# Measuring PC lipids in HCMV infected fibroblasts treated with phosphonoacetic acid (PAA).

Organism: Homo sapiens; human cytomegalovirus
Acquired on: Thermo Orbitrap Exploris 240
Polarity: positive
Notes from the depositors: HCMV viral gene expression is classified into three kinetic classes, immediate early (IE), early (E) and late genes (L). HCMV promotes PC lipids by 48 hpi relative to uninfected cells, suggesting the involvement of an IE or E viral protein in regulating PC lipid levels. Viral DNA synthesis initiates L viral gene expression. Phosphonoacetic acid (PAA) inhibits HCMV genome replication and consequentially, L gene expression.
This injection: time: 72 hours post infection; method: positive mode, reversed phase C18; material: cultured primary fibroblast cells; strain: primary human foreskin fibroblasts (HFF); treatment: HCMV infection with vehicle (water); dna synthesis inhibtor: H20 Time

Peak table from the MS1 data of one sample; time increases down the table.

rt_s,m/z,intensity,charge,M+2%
404,721.5852,4.0e5,-,-
404,912.5577,3.2e5,-,-
404,1067.5033,2.2e5,-,-
404,531.4079,2.2e5,-,-
405,925.5183,5.8e5,-,-
405,974.6687,4.1e5,-,-
405,960.6532,2.4e5,-,-
405,661.5278,2.4e5,-,-
406,716.5225,7.6e5,-,-
406,738.5059,6.9e5,-,-
406,1052.7104,5.0e5,-,-
406,688.4296,3.4e5,-,-
407,296.2154,6.3e5,-,-
407,774.5761,6.3e5,-,-
407,538.5196,4.4e5,-,-
407,674.4140,4.1e5,-,-
407,787.5280,3.6e5,-,-
408,664.5269,5.6e5,1,-
408,723.0498,5.5e5,-,-
408,490.3890,3.6e5,-,-
408,855.5146,3.6e5,-,-
408,691.5734,2.7e5,-,-
408,715.5094,2.6e5,-,-
409,792.5751,7.8e5,1,-
409,776.5807,6.0e5,-,-
409,764.5338,5.5e5,-,-
409,1261.8169,5.4e5,-,-
409,877.5036,4.2e5,-,-
409,892.5911,4.1e5,-,-
409,768.4937,4.1e5,-,-
409,739.5091,3.9e5,-,-
409,257.1877,3.7e5,-,-
410,1076.8416,7.4e5,2,-
410,797.5288,3.6e5,-,-
410,794.0453,3.4e5,2,-
410,447.3467,3.4e5,-,-
410,702.5064,2.5e5,-,-
411,930.6072,7.5e5,1,-
411,918.6067,2.4e5,-,-
411,832.2414,2.2e5,-,-
412,802.5351,5.0e5,-,-
412,997.5072,4.1e5,-,-
412,786.5264,3.2e5,-,-
412,889.4992,2.3e5,-,-
412,550.4102,1.5e5,-,-
413,806.4919,4.1e5,-,-
413,823.5272,2.0e5,-,-
413,854.5702,1.7e5,-,-
414,611.6082,8.1e5,-,-
414,636.4953,2.9e5,-,-
414,685.2036,2.6e5,-,-
415,792.5529,2.4e5,-,-
415,597.5928,2.1e5,-,-
415,610.1834,1.9e5,-,-
415,256.0460,1.7e5,-,-
416,766.5959,6.1e5,1,-
416,888.4942,4.6e5,-,-
416,216.1959,2.3e5,-,-
416,810.5274,7.7e5,-,-
416,744.4939,6.9e5,1,-
416,753.5234,6.7e5,-,-
416,769.5572,4.2e5,-,-
416,491.4571,4.1e5,-,-
416,727.0384,2.9e5,-,-
416,586.5037,2.9e5,-,-
416,856.5113,2.5e5,-,-
417,714.5063,6.4e5,-,-
417,751.5732,4.5e5,-,-
417,832.5076,3.2e5,-,-
417,317.2412,1.7e5,-,-
418,436.3419,2.0e5,-,-
419,1195.8210,5.6e5,-,-
419,813.4972,2.7e5,-,-
419,835.5291,2.1e5,-,-
420,691.5468,3.4e5,-,-
421,933.5445,5.4e5,-,-
422,1194.8155,7.4e5,-,-
422,237.1638,3.5e5,-,-
423,1438.0846,5.8e5,1,-
423,858.5259,5.1e5,-,-
424,1486.0835,8.0e5,-,-
425,1488.0954,8.1e5,1,-
425,822.5246,5.6e5,-,-
425,575.5031,5.4e5,-,-
426,906.4835,7.5e5,-,-
426,1496.0642,6.1e5,-,-
426,811.5316,6.0e5,-,-
426,819.6589,5.6e5,-,-
428,828.5507,8.5e5,-,-
429,296.2155,5.4e5,-,-
430,913.5772,7.6e5,-,-
430,452.3641,6.0e5,-,-
430,430.2431,3.6e5,-,-
431,812.5165,4.4e5,-,-
432,1357.8336,5.7e5,1,-
432,1548.1058,4.5e5,-,-
433,820.5249,7.2e5,1,-
433,804.4935,4.6e5,-,-
433,705.5619,4.2e5,-,-
434,867.6583,5.2e5,-,-
434,1524.1017,3.9e5,-,-
434,860.5395,3.6e5,-,-
435,698.5118,5.4e5,-,-
435,261.1484,2.5e5,-,-
436,803.5422,8.2e5,-,-
436,1540.1309,7.5e5,1,-
436,1557.0941,3.6e5,-,-
436,310.2310,3.5e5,-,-
436,1580.1012,3.4e5,-,-
436,849.6333,2.8e5,-,-
437,714.5428,7.7e5,1,-
437,436.3253,3.5e5,-,-
438,846.5411,5.4e5,-,-
438,1128.7385,4.4e5,1,-
438,1106.7570,4.2e5,1,-
438,752.5203,3.9e5,-,-
439,693.5253,5.9e5,-,-
439,891.6793,5.8e5,-,-
439,225.1962,5.4e5,-,-
439,466.3796,4.5e5,-,-
439,600.5194,3.6e5,-,-
440,692.5237,7.7e5,-,-
440,558.4725,6.1e5,-,-
441,414.2695,8.1e5,-,-
441,254.2842,5.2e5,-,-
441,942.5419,4.7e5,-,-
441,684.2026,4.7e5,-,-
442,701.5305,7.4e5,-,-
442,862.5571,4.3e5,-,-
443,934.6379,7.9e5,-,-
443,200.2009,3.3e5,-,-
444,762.4822,8.2e5,-,-
444,264.2686,7.8e5,-,-
444,820.5845,5.3e5,-,-
444,760.2206,4.9e5,-,-
444,339.3450,3.7e5,-,-
445,1154.7529,8.1e5,-,-
445,653.6185,7.2e5,-,-
445,828.5759,6.5e5,-,-
445,528.3079,5.9e5,-,-
446,685.4354,8.5e5,-,-
446,850.6107,8.0e5,1,-
446,759.2225,5.1e5,-,-
447,1507.0862,8.0e5,-,-
447,795.5711,6.3e5,-,-
447,822.5420,6.0e5,1,-
449,642.4082,7.6e5,-,-
449,712.5279,5.8e5,-,-
451,850.5531,8.2e5,-,-
452,823.6036,8.4e5,-,-
452,1518.1475,7.9e5,-,-
452,1493.1338,6.9e5,-,-
453,1568.1617,8.1e5,-,-
455,280.1623,5.0e5,-,-
456,847.6900,6.5e5,-,-
456,759.2223,5.4e5,-,-
457,855.6580,6.6e5,-,-
457,371.3154,5.1e5,-,-
458,1594.1749,6.8e5,-,-
459,676.5276,7.3e5,-,-
459,809.0844,5.5e5,-,-
461,530.3239,8.4e5,-,-
462,366.3730,8.0e5,-,-
462,652.6350,7.2e5,-,-
462,581.5724,7.2e5,-,-
462,816.5836,6.8e5,-,-
462,1486.1176,5.6e5,-,-
462,867.5441,4.0e5,-,-
463,809.6524,7.8e5,-,-
463,1489.1402,6.8e5,-,-
463,848.5573,5.5e5,-,-
463,559.5170,5.1e5,-,-
463,730.5377,4.6e5,-,-
464,756.6345,7.2e5,-,-
464,746.5070,7.1e5,-,-
464,803.6634,6.9e5,-,-
464,339.3450,3.9e5,-,-
464,841.5780,3.6e5,-,-
464,707.5415,3.2e5,-,-
465,797.6518,8.1e5,1,-
465,782.6044,7.9e5,-,-
465,750.5995,4.9e5,-,-
465,1510.1165,4.6e5,-,-
465,1538.1471,3.1e5,-,-
466,821.5895,2.9e5,-,-
467,858.5983,6.0e5,1,-
467,796.5236,5.7e5,-,-
467,853.6797,3.6e5,-,-
467,1250.8819,3.0e5,-,-
467,719.5457,1.9e5,-,-
469,883.7708,3.3e5,-,-
469,829.6793,2.9e5,-,-
469,766.5132,2.7e5,-,-
470,816.5493,7.4e5,1,-
470,844.6060,5.9e5,1,-
470,797.5262,3.6e5,-,-
470,832.2401,2.9e5,-,-
470,367.3763,2.4e5,-,-
471,772.5237,3.9e5,-,-
471,628.5507,3.7e5,-,-
471,781.6191,2.1e5,-,-
472,800.5568,8.3e5,-,-
472,586.5039,7.5e5,1,-
472,670.5975,3.3e5,-,-
472,472.4360,2.7e5,-,-
472,507.3872,2.7e5,-,-
472,1182.7852,2.6e5,-,-
472,971.5754,1.3e5,-,-
473,807.6352,6.6e5,-,-
473,261.1485,3.9e5,-,-
473,1160.8019,2.9e5,-,-
473,629.5515,2.8e5,-,-
473,802.5722,2.2e5,-,-
473,704.5798,2.1e5,-,-
474,1538.1092,8.2e5,1,96
474,968.7018,6.9e5,1,-
474,871.6900,6.4e5,-,-
474,1522.1162,6.2e5,1,-
474,805.6397,5.6e5,1,-
474,857.6752,5.6e5,-,-
474,588.5328,5.4e5,-,-
474,808.5261,4.2e5,-,-
474,814.5338,4.0e5,1,-
474,1560.0988,3.4e5,-,-
474,202.1802,2.5e5,-,-
474,216.1957,2.4e5,-,-
474,394.2935,2.1e5,-,-
474,731.5419,2.1e5,-,-
475,466.3799,6.0e5,-,-
475,783.6071,5.4e5,-,-
475,1536.1076,5.0e5,1,-
475,1144.7707,4.6e5,-,-
475,823.6625,3.7e5,-,-
475,738.5443,2.9e5,-,-
475,532.4356,2.3e5,-,-
475,210.2046,1.6e5,-,-
476,1387.8784,4.4e5,-,-
476,867.7404,4.3e5,-,-
476,495.4135,2.0e5,-,-
477,558.5091,8.4e5,1,-
477,1010.6906,5.9e5,1,-
477,600.5564,4.8e5,-,-
477,523.4717,4.2e5,-,-
477,1031.8087,4.0e5,-,-
477,563.4649,3.9e5,-,-
477,1564.1271,3.5e5,-,-
477,851.5757,2.1e5,-,-
478,801.5595,4.6e5,-,-
478,1073.8559,4.2e5,-,-
478,784.5586,2.5e5,-,-
478,285.2980,4.3e5,-,-
478,850.6309,3.8e5,-,-
478,816.5866,2.0e5,-,-
479,532.3396,6.2e5,1,-
479,812.5438,5.7e5,-,-
479,849.6244,3.7e5,-,-
479,850.5725,3.3e5,-,-
479,256.0461,3.1e5,-,-
479,904.5617,2.4e5,-,-
479,625.1215,1.5e5,-,-
480,828.6919,5.8e5,-,-
480,970.5726,3.6e5,-,-
480,816.5493,2.9e5,-,-
480,490.3889,2.2e5,-,-
480,592.4572,2.1e5,-,-
480,744.5587,2.0e5,-,-
481,818.6467,7.0e5,-,-
481,806.5673,6.1e5,1,-
481,832.6543,5.9e5,-,-
481,878.5856,4.1e5,1,-
481,841.6420,3.2e5,-,-
481,861.6183,3.2e5,-,-
481,888.6477,2.8e5,-,-
481,277.1797,2.0e5,-,-
481,970.6289,1.6e5,-,-
482,796.6666,7.9e5,1,-
482,1576.2253,6.8e5,1,-
482,895.5767,5.8e5,-,-
482,785.6242,3.6e5,-,-
482,889.7362,3.4e5,-,-
482,831.6952,3.1e5,-,-
482,809.6198,1.9e5,-,-
483,734.6048,7.0e5,-,-
483,800.1076,5.4e5,-,-
483,654.6028,4.7e5,-,-
483,804.5908,4.3e5,1,50
483,773.6522,4.3e5,-,-
483,589.4803,4.2e5,-,-
483,962.5476,3.7e5,1,-
484,668.6184,6.2e5,1,-
484,626.5717,5.0e5,1,-
484,811.1004,4.3e5,-,-
484,855.6945,2.7e5,-,-
484,745.5634,2.1e5,-,-
484,495.4136,2.0e5,-,-
485,704.5578,6.0e5,-,-
485,568.5657,4.3e5,-,-
485,640.5871,4.3e5,-,-
485,549.4877,3.6e5,-,-
485,508.3395,3.2e5,-,-
485,313.2736,2.7e5,-,-
485,605.4540,2.3e5,-,-
485,279.0934,1.6e5,-,-
486,784.6203,7.7e5,-,-
486,480.3085,4.4e5,-,-
486,618.5816,4.0e5,-,-
487,822.6002,7.8e5,1,-
487,1174.7580,6.6e5,1,-
487,865.6526,3.5e5,-,-
487,214.2165,2.0e5,-,-
488,972.5880,5.6e5,-,-
488,237.1638,3.8e5,-,-
488,261.1485,3.2e5,-,-
488,706.5737,2.1e5,-,-
489,803.5756,6.4e5,-,-
489,762.5603,3.3e5,-,-
490,792.5672,7.4e5,-,-
490,821.6518,5.7e5,-,-
490,892.6573,5.1e5,-,-
490,825.5570,3.0e5,-,-
490,436.3419,2.8e5,-,-
490,787.5556,2.8e5,-,-
490,896.5774,2.8e5,-,-
491,804.6046,8.2e5,-,-
491,871.6474,8.2e5,-,-
491,822.5794,8.0e5,-,-
491,818.5874,6.3e5,-,-
491,257.2667,5.9e5,-,-
491,694.6340,5.6e5,-,-
491,607.3893,5.5e5,-,-
491,792.6041,5.4e5,-,-
491,762.5267,3.4e5,-,-
491,720.5549,2.8e5,-,-
491,610.1839,2.7e5,-,-
492,843.7386,8.4e5,-,-
492,587.5484,5.7e5,-,-
492,813.5463,2.7e5,-,-
493,774.5388,6.5e5,-,-
493,846.6224,5.9e5,-,-
493,609.6034,3.4e5,-,-
493,415.2725,3.0e5,-,-
494,843.5658,2.9e5,-,-
495,1642.3368,8.5e5,1,-
495,968.6394,4.2e5,1,-
496,842.5622,3.1e5,-,-
496,818.6048,2.0e5,-,-
496,852.5883,1.2e5,-,-
497,834.5985,3.5e5,-,-
497,683.6379,9.7e4,-,-
498,872.6388,4.7e5,-,-
498,825.6846,4.3e5,1,-
498,778.5721,3.7e5,-,-
498,644.5977,3.0e5,-,-
498,598.5405,2.7e5,-,-
498,786.6343,2.2e5,-,-
498,744.5531,1.5e5,-,-
499,660.5559,4.2e5,1,-
499,825.6207,3.6e5,-,-
499,945.6257,3.0e5,1,-
499,458.4200,1.6e5,-,-
499,230.2115,1.3e5,-,-
499,665.5114,1.3e5,-,-
499,520.3994,1.3e5,-,-
500,1075.8714,4.3e5,1,-
500,1033.8241,3.6e5,1,-
500,632.5975,3.2e5,-,-
500,1012.7065,3.2e5,1,-
500,219.1744,2.7e5,-,-
500,1132.7067,2.5e5,-,-
500,202.1802,2.0e5,-,-
500,702.6026,1.9e5,-,-
500,868.6044,1.9e5,1,-
500,430.3892,1.8e5,-,-
500,744.6498,1.7e5,-,-
500,660.6142,1.1e5,-,-
500,526.4309,1.1e5,-,-
500,251.1642,7.4e4,-,-
500,851.6397,8.1e5,1,25
500,636.5560,3.1e5,1,-
500,614.5866,2.3e5,-,-
500,759.6080,2.1e5,-,-
500,933.6361,1.8e5,-,-
500,338.2842,1.6e5,-,-
500,720.6504,1.5e5,-,-
500,546.4151,1.3e5,-,-
500,641.5111,1.2e5,-,-
500,740.5187,1.1e5,-,-
501,1000.7658,5.8e5,1,-
501,836.6983,5.1e5,1,-
501,786.6817,4.2e5,-,-
501,858.6799,4.1e5,1,-
501,1107.6158,3.3e5,1,-
501,817.6957,3.0e5,-,-
501,808.6639,2.8e5,-,-
501,894.6234,2.7e5,1,-
501,812.6698,2.7e5,-,-
501,863.6331,2.3e5,-,-
501,797.5888,2.2e5,-,-
501,965.6243,1.6e5,-,-
501,570.4574,1.4e5,-,-
